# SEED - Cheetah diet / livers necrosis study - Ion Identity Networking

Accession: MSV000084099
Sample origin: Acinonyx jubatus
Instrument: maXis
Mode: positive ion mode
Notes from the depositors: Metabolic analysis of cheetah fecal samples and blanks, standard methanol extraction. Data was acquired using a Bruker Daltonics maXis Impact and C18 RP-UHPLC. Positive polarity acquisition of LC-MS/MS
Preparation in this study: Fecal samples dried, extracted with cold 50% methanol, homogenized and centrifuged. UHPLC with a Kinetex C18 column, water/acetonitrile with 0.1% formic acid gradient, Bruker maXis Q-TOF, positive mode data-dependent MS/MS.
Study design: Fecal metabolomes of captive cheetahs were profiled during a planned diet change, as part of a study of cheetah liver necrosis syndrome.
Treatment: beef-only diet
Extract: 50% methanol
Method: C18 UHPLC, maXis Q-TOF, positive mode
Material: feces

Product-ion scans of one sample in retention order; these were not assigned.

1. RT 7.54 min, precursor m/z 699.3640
699.3597 / 100%

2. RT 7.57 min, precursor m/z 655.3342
655.3323 / 100%

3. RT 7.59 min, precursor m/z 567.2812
567.2818 / 100%

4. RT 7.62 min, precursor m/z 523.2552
283.2689 / 7%
385.1805 / 5%
523.2562 / 100%

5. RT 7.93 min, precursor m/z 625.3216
475.9937 / 3%
477.9902 / 5%
540.0067 / 12%
558.0167 / 4%
622.0284 / 100%
623.0316 / 27%

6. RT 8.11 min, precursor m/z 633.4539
283.2636 / 6%
311.2936 / 5%
631.3653 / 5%
633.4542 / 100%

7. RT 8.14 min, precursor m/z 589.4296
184.8887 / 4%
310.3125 / 15%
327.3246 / 4%
587.3241 / 5%
589.4313 / 100%

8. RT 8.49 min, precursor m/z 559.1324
209.0321 / 2%
223.0645 / 7%
224.0612 / 2%
225.0591 / 5%
226.0488 / 4%
281.0546 / 2%
283.0499 / 3%
285.0076 / 3%
286.0167 / 2%
287.0112 / 3%
299.0612 / 4%
300.0622 / 2%
301.0602 / 5%
301.2090 / 2%
355.0819 / 4%
356.0689 / 3%
357.0684 / 9%
358.0692 / 3%
359.0654 / 2%
373.1149 / 2%
559.1309 / 100%

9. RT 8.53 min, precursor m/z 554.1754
73.0478 / 7%
199.1325 / 17%
207.0314 / 8%
223.0627 / 54%
224.0641 / 6%
225.0419 / 31%
226.0458 / 6%
227.0410 / 5%
267.0030 / 16%
268.9867 / 6%
281.0517 / 15%
285.0077 / 20%
286.0094 / 11%
297.0824 / 9%
299.0629 / 39%
300.0622 / 17%
301.0652 / 6%
311.2960 / 20%
312.2988 / 11%
355.0700 / 79%
356.0713 / 36%
358.0661 / 6%
371.1008 / 9%
373.1053 / 8%
550.6270 / 48%
551.5214 / 6%
551.6323 / 100%
552.6350 / 32%

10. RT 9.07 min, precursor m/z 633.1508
73.0477 / 4%
149.0440 / 2%
223.0643 / 7%
224.0662 / 4%
225.0455 / 4%
225.0610 / 5%
226.0444 / 3%
227.0429 / 1%
268.9952 / 2%
281.0506 / 1%
283.0497 / 2%
283.2643 / 4%
285.0101 / 6%
286.0135 / 2%
287.0061 / 4%
299.0650 / 4%
300.0636 / 4%
301.0635 / 6%
343.0177 / 2%
355.0702 / 6%
356.0728 / 7%
357.0689 / 14%
358.0679 / 4%
359.0286 / 2%
361.0291 / 4%
372.1044 / 2%
373.0992 / 4%
633.1487 / 100%

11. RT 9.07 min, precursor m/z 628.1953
73.0475 / 11%
149.0458 / 8%
167.0564 / 6%
207.0320 / 4%
223.0637 / 51%
224.0650 / 14%
225.0441 / 19%
266.9987 / 15%
281.0524 / 15%
285.0100 / 28%
286.0088 / 9%
287.0074 / 5%
297.0834 / 5%
299.0624 / 35%
300.0617 / 11%
301.0653 / 5%
341.0165 / 9%
342.0154 / 4%
355.0709 / 100%
356.0698 / 35%
357.0679 / 20%
359.0298 / 21%
360.0291 / 6%
361.0271 / 4%
371.1015 / 21%
372.1054 / 5%
373.1010 / 8%
429.0861 / 7%

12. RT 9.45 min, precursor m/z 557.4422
80.9484 / 7%
280.2658 / 11%
281.2640 / 11%
281.3024 / 5%
282.2809 / 7%
285.8145 / 6%
311.2968 / 5%
557.4411 / 100%

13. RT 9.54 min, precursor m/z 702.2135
73.0472 / 6%
167.0571 / 7%
223.0644 / 35%
224.0649 / 8%
225.0441 / 9%
226.0423 / 5%
266.9982 / 11%
281.0490 / 16%
285.0102 / 30%
297.0856 / 7%
299.0628 / 33%
300.0628 / 7%
341.0192 / 16%
342.0236 / 6%
343.0141 / 6%
355.0702 / 100%
356.0710 / 36%
357.0680 / 18%
359.0284 / 32%
360.0294 / 14%
361.0270 / 7%
371.1008 / 37%
372.1009 / 7%
373.0912 / 8%
429.0891 / 20%
430.0888 / 12%
431.0873 / 13%
445.1163 / 7%

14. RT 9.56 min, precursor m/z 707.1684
73.0482 / 2%
91.0584 / 1%
149.0456 / 1%
223.0648 / 3%
224.0659 / 2%
225.0425 / 1%
225.0635 / 1%
281.0533 / 2%
283.0493 / 2%
285.0094 / 2%
286.0104 / 1%
287.0079 / 1%
299.0673 / 2%
300.0597 / 1%
301.0600 / 2%
343.0168 / 1%
355.0717 / 4%
356.0706 / 3%
357.0672 / 6%
358.0660 / 2%
359.0309 / 1%
360.0278 / 2%
361.0263 / 3%
362.0242 / 1%
372.1027 / 2%
373.1014 / 2%
431.0894 / 2%
707.1683 / 100%

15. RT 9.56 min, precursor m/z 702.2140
73.0468 / 10%
91.0587 / 6%
147.0680 / 5%
149.0471 / 7%
167.0561 / 8%
223.0641 / 45%
224.0656 / 9%
225.0448 / 14%
267.0000 / 12%
281.0525 / 14%
285.0113 / 34%
297.0826 / 8%
299.0621 / 41%
300.0616 / 11%
341.0176 / 12%
342.0220 / 6%
355.0709 / 100%
356.0712 / 39%
357.0681 / 19%
359.0278 / 32%
360.0287 / 8%
361.0305 / 9%
371.1010 / 30%
372.0988 / 9%
373.0984 / 7%
429.0889 / 23%
430.0940 / 6%
431.0850 / 8%

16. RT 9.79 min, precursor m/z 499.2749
497.2805 / 4%
497.3790 / 10%
499.2752 / 100%

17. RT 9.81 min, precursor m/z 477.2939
147.1163 / 8%
177.0096 / 10%
253.0426 / 100%
254.0481 / 14%
255.0524 / 5%
307.1079 / 6%
309.1052 / 68%
310.1060 / 22%
363.1646 / 5%
365.1696 / 21%
366.1674 / 9%
383.1775 / 7%
474.3430 / 8%
475.3331 / 5%

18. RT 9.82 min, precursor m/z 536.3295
147.1200 / 4%
253.0434 / 36%
254.0475 / 8%
271.0513 / 4%
281.2964 / 16%
282.2791 / 100%
283.2807 / 15%
299.3076 / 19%
300.3094 / 6%
309.1053 / 39%
310.1126 / 9%
316.7937 / 4%
318.7894 / 8%
363.7904 / 4%
365.1684 / 49%
366.1683 / 13%
367.1736 / 3%
381.8063 / 5%
421.2346 / 8%
422.2350 / 4%
426.8011 / 3%
499.2741 / 18%
533.4086 / 4%
533.4865 / 4%

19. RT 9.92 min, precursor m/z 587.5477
80.9489 / 5%
190.9045 / 5%
475.1884 / 9%
475.9905 / 5%
531.2580 / 5%
558.0115 / 12%
585.4720 / 30%
587.5466 / 100%

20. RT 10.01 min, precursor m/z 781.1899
149.0449 / 3%
223.0632 / 5%
224.0640 / 2%
268.0008 / 2%
281.0534 / 4%
282.0530 / 2%
285.0101 / 5%
286.0115 / 3%
297.0829 / 2%
299.0609 / 6%
300.0621 / 4%
301.0600 / 4%
341.0157 / 2%
355.0731 / 12%
356.0696 / 12%
357.0691 / 13%
358.0679 / 3%
359.0298 / 5%
360.0293 / 4%
361.0257 / 3%
371.1020 / 5%
372.1005 / 3%
373.0981 / 5%
429.0880 / 2%
430.0889 / 2%
431.0875 / 4%
432.0844 / 2%
781.1879 / 100%

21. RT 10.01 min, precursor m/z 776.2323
149.0459 / 6%
223.0641 / 37%
224.0643 / 9%
225.0427 / 9%
266.9980 / 8%
281.0521 / 18%
282.0513 / 5%
285.0101 / 19%
287.0095 / 5%
297.0836 / 11%
299.0625 / 46%
300.0622 / 11%
341.0175 / 19%
342.0179 / 7%
355.0705 / 100%
356.0704 / 36%
357.0694 / 18%
359.0301 / 34%
360.0310 / 7%
361.0276 / 6%
371.1012 / 38%
372.1008 / 9%
373.0829 / 6%
415.0368 / 6%
429.0892 / 22%
430.0879 / 11%
431.0905 / 6%
445.1205 / 6%

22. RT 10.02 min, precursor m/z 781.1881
149.0454 / 4%
223.0665 / 6%
224.0647 / 4%
225.0648 / 2%
267.0007 / 2%
281.0537 / 3%
285.0082 / 4%
286.0087 / 2%
287.0087 / 4%
297.0840 / 2%
299.0640 / 7%
300.0631 / 3%
301.0636 / 3%
343.0157 / 2%
355.0706 / 13%
356.0700 / 12%
357.0694 / 14%
358.0633 / 4%
359.0308 / 6%
360.0313 / 5%
361.0301 / 5%
371.0995 / 2%
372.0974 / 2%
373.0993 / 5%
429.0943 / 3%
430.0902 / 2%
431.0847 / 3%
781.1872 / 100%

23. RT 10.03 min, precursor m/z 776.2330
73.0480 / 9%
147.0661 / 6%
149.0454 / 10%
167.0558 / 8%
223.0639 / 40%
225.0429 / 9%
266.9967 / 9%
281.0512 / 18%
285.0104 / 18%
297.0831 / 9%
299.0633 / 40%
300.0620 / 14%
301.0594 / 8%
341.0208 / 13%
343.0137 / 6%
355.0710 / 100%
356.0701 / 44%
357.0665 / 24%
359.0287 / 35%
360.0308 / 13%
361.0252 / 8%
371.1015 / 25%
372.1014 / 12%
373.0934 / 7%
415.0350 / 6%
429.0873 / 21%
430.0901 / 10%
445.1183 / 13%

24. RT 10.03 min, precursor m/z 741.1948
147.0665 / 19%
149.0444 / 33%
167.0561 / 20%
168.0519 / 7%
207.0316 / 12%
221.0841 / 16%
222.0884 / 5%
225.0444 / 20%
239.0943 / 23%
240.1025 / 7%
281.0524 / 46%
283.0447 / 10%
285.0083 / 13%
299.0614 / 100%
300.0653 / 28%
301.0588 / 11%
341.0155 / 18%
342.0180 / 12%
343.0100 / 6%
344.9756 / 8%
355.0663 / 13%
359.0304 / 38%
360.0297 / 16%
361.0284 / 7%
415.0366 / 18%
416.0363 / 13%
429.0860 / 14%
430.0900 / 5%

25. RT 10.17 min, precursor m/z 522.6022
172.1191 / 6%
188.9095 / 6%
190.9032 / 15%
522.5983 / 100%

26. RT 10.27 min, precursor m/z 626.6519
331.9502 / 3%
415.9837 / 3%
416.9817 / 4%
476.9958 / 5%
477.9888 / 3%
478.9902 / 4%
540.0061 / 7%
541.0062 / 12%
542.0123 / 9%
559.0193 / 5%
622.0259 / 5%
623.0333 / 100%
624.0325 / 63%
625.0359 / 8%

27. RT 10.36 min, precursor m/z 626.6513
223.0695 / 5%
331.9481 / 3%
355.0754 / 4%
394.9738 / 4%
395.9720 / 4%
414.9877 / 3%
456.9879 / 4%
478.9867 / 6%
540.0162 / 3%
541.0117 / 15%
542.0125 / 6%
622.0405 / 4%
623.0307 / 100%
623.5289 / 4%
624.0363 / 64%
625.0306 / 4%

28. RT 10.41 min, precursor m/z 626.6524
190.9001 / 7%
415.9711 / 4%
455.9802 / 3%
478.9940 / 7%
540.0049 / 5%
541.0126 / 24%
542.0098 / 8%
559.0225 / 10%
560.0265 / 7%
622.0292 / 5%
623.0331 / 100%
624.0338 / 79%
625.0356 / 11%

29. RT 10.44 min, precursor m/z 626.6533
190.9016 / 6%
310.9565 / 6%
331.9561 / 5%
351.9596 / 4%
393.9677 / 4%
394.9789 / 4%
457.0006 / 4%
457.9890 / 4%
476.9971 / 4%
478.9924 / 4%
479.9946 / 4%
540.0094 / 6%
541.0063 / 19%
542.0168 / 9%
559.0253 / 5%
560.0151 / 3%
622.0286 / 8%
622.9461 / 4%
623.0294 / 100%
624.0333 / 84%
625.0372 / 8%

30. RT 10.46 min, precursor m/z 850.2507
73.0475 / 5%
149.0456 / 8%
223.0650 / 22%
224.0658 / 5%
225.0435 / 7%
267.0003 / 5%
281.0519 / 19%
285.0097 / 18%
297.0821 / 8%
299.0623 / 36%
300.0633 / 8%
301.0576 / 5%
341.0179 / 13%
342.0189 / 6%
355.0706 / 100%
356.0714 / 35%
357.0675 / 19%
359.0287 / 29%
360.0295 / 12%
361.0293 / 6%
371.1012 / 41%
372.1017 / 16%
373.0963 / 8%
429.0876 / 22%
430.0889 / 11%
431.0870 / 7%
445.1200 / 13%
446.1205 / 6%
